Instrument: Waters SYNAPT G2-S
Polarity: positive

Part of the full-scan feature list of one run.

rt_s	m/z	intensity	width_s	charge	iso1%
104	229.119	4.0e3	4	-	-
104	183.113	3.6e3	5	-	-
104	316.175	3.6e3	4	-	-
104	121.065	3.5e3	10	-	-
104	241.107	3.2e3	4	-	-
104	245.160	2.2e3	4	-	-
104	213.112	1.4e3	6	-	-
104	258.133	1.3e3	5	-	-
104	284.974	1.2e3	15	-	-
104	212.128	1.1e3	16	-	-
104	229.017	1.1e3	5	-	-
104	197.093	7.5e2	5	-	-
105	149.060	7.1e3	7	-	-
105	346.222	6.1e3	4	-	-
105	208.061	4.4e3	4	-	-
105	120.081	4.0e3	13	-	-
105	164.036	3.1e3	4	-	-
105	269.009	2.6e3	11	-	-
105	164.071	2.3e3	5	-	-
105	167.070	2.2e3	6	-	-
105	264.054	2.0e3	10	-	-
105	281.080	2.0e3	9	-	-
105	544.126	1.3e3	10	-	-
105	103.055	7.3e2	10	-	-
106	189.052	3.9e3	11	-	-
106	146.060	3.7e3	4	-	-
106	225.124	3.2e3	7	-	-
106	202.107	3.1e3	4	-	-
106	131.086	2.8e3	7	-	-
106	250.110	2.0e3	6	-	-
106	192.066	1.9e3	4	-	-
106	249.123	1.7e3	5	-	-
106	274.110	1.7e3	11	-	-
106	195.065	1.6e3	4	-	-
106	527.100	1.3e3	8	-	-
106	451.037	1.2e3	7	-	-
106	365.083	1.2e3	8	-	-
106	807.174	1.1e3	8	-	-
106	127.076	9.7e2	7	-	-
106	141.091	9.3e2	12	-	-
106	548.019	9.0e2	9	-	-
106	290.991	8.8e2	10	-	-
106	223.061	8.0e2	6	-	-
106	251.128	7.8e2	7	-	-
107	137.060	7.0e3	4	-	-
107	222.076	6.4e3	4	-	-
107	153.055	6.3e3	4	-	-
107	283.165	5.1e3	5	-	-
107	156.102	4.4e3	4	1	13
107	211.144	3.7e3	3	-	-
107	445.264	2.8e3	4	-	-
107	237.160	2.1e3	4	-	-
107	128.107	1.9e3	5	-	-
107	125.060	1.8e3	5	-	-
107	462.291	1.8e3	3	-	-
107	372.126	1.7e3	5	-	-
107	241.086	1.1e3	6	-	-
107	117.071	9.9e2	30	-	-
107	209.081	8.1e2	18	-	-
107	255.086	7.7e2	10	-	-
107	133.065	7.2e2	37	-	-
107	329.121	5.2e2	7	-	-
107	237.074	4.8e2	6	-	-
107	303.138	4.2e2	5	-	-
108	180.102	5.5e3	4	-	-
108	251.139	5.4e3	3	-	-
108	283.129	3.4e3	6	-	-
108	178.086	3.3e3	4	-	-
108	221.129	3.0e3	4	-	-
108	205.097	1.9e3	8	-	-
108	132.081	1.4e3	4	-	-
108	265.154	1.4e3	5	-	-
108	211.096	1.1e3	8	-	-
108	174.023	1.0e3	4	-	-
108	639.119	9.3e2	8	-	-
108	223.133	7.6e2	12	-	-
108	136.112	7.5e2	9	-	-
108	233.119	6.7e2	6	-	-
108	171.042	5.4e2	9	-	-
109	134.060	6.8e3	4	-	-
109	380.133	6.6e3	5	-	-
109	406.207	4.1e3	3	-	-
109	192.103	3.8e3	4	-	-
109	427.134	3.3e3	4	-	-
109	178.050	3.2e3	5	-	-
109	198.113	2.4e3	7	-	-
109	167.107	2.2e3	7	-	-
109	152.107	1.8e3	5	-	-
109	106.065	9.1e2	4	-	-
109	173.096	8.4e2	8	-	-
110	175.149	5.4e3	3	-	-
110	158.060	4.4e3	5	-	-
110	243.066	3.1e3	6	-	-
110	119.086	2.4e3	5	-	-
110	289.069	2.0e3	6	-	-
110	316.211	1.9e3	4	-	-
110	207.065	1.9e3	5	-	-
110	132.045	1.6e3	6	-	-
110	327.138	1.5e3	3	-	-
110	242.139	1.5e3	9	-	-
110	153.091	9.7e2	10	-	-
110	141.019	7.7e2	10	-	-
111	227.139	6.5e3	5	-	-
111	166.123	5.9e3	4	-	-
111	346.176	5.4e3	6	-	-
111	195.102	4.9e3	4	-	-
111	285.085	3.7e3	3	-	-
111	168.102	2.2e3	6	-	-
111	387.162	2.0e3	4	-	-
111	223.144	2.0e3	5	-	-
111	174.056	1.9e3	5	-	-
111	135.081	1.4e3	13	-	-
111	246.171	1.1e3	7	-	-
111	187.006	5.8e2	10	-	-
112	174.092	7.1e3	6	-	-
112	276.127	5.7e3	5	-	-
112	259.100	4.9e3	5	-	-
112	160.076	4.1e3	7	-	-
112	506.318	2.6e3	5	-	-
112	330.191	2.0e3	4	-	-
112	193.123	1.7e3	6	-	-
112	163.075	1.5e3	10	-	-
112	266.138	1.4e3	8	-	-
112	309.180	9.9e2	6	-	-
112	188.107	9.5e2	6	-	-
112	236.129	8.0e2	11	-	-
113	189.127	6.9e3	6	-	-
113	201.124	5.3e3	5	-	-
113	207.138	5.0e3	5	-	-
113	247.130	4.7e3	6	-	-
113	145.029	4.4e3	8	-	-
113	225.123	4.1e3	6	-	-
113	231.113	3.8e3	6	-	-
113	409.183	3.1e3	7	-	-
113	270.133	2.1e3	7	-	-
113	224.129	1.9e3	5	-	-
113	177.091	1.7e3	9	-	-
113	147.117	1.6e3	9	-	-
113	168.081	1.6e3	5	-	-
113	123.044	1.5e3	5	-	-
113	311.147	9.1e2	15	-	-
113	129.070	5.5e2	13	-	-
113	333.145	5.1e2	9	-	-
115	109.101	5.0e3	5	-	-
115	143.072	3.8e3	5	-	-
115	151.112	3.5e3	5	-	-
115	123.117	2.5e3	5	-	-
115	345.158	2.4e3	5	-	-
115	324.155	2.3e3	6	-	-
115	331.133	1.4e3	8	-	-
115	151.075	1.3e3	9	-	-
115	341.171	1.3e3	8	-	-
115	151.039	8.6e2	7	-	-
115	343.136	6.2e2	8	-	-
115	128.062	4.3e2	19	-	-
116	233.128	7.2e3	7	-	-
116	146.097	5.6e3	6	-	-
116	158.097	4.4e3	6	-	-
116	163.123	3.5e3	5	-	-
116	176.072	3.4e3	5	-	-
116	176.107	3.1e3	11	-	-
116	128.071	3.0e3	3	-	-
116	162.092	2.7e3	6	-	-
116	122.060	2.4e3	6	-	-
116	148.076	2.0e3	11	-	-
116	247.110	1.8e3	6	-	-
116	357.151	1.4e3	5	-	-
116	346.198	1.0e3	7	-	-
116	187.110	9.8e2	12	-	-
116	239.127	7.5e2	7	-	-
117	191.107	4.0e3	3	-	-
117	131.086	3.3e3	4	-	-
117	550.343	3.1e3	3	-	-
117	425.177	2.0e3	7	-	-
117	191.143	1.8e3	6	-	-
117	305.149	1.6e3	4	-	-
117	209.153	1.5e3	8	-	-
117	252.123	1.4e3	9	-	-
117	173.132	1.4e3	6	-	-
117	313.128	1.3e3	7	-	-
117	341.079	1.1e3	5	-	-
117	323.158	9.9e2	18	-	-
117	179.071	9.1e2	13	-	-
117	234.114	5.7e2	10	-	-
117	306.135	3.9e2	11	-	-
118	351.104	4.5e3	3	-	-
118	240.122	2.4e3	9	-	-
118	252.134	2.2e3	6	-	-
118	286.111	2.2e3	3	-	-
118	147.044	2.1e3	7	-	-
118	159.092	1.2e3	8	-	-
119	302.150	7.1e3	5	-	-
119	179.107	4.3e3	4	-	-
119	463.086	2.8e3	5	-	-
119	136.076	2.7e3	4	-	-
119	287.055	2.7e3	4	-	-
119	122.027	2.4e3	6	-	-
119	296.160	2.1e3	6	-	-
119	125.096	2.0e3	5	-	-
119	135.117	1.9e3	5	-	-
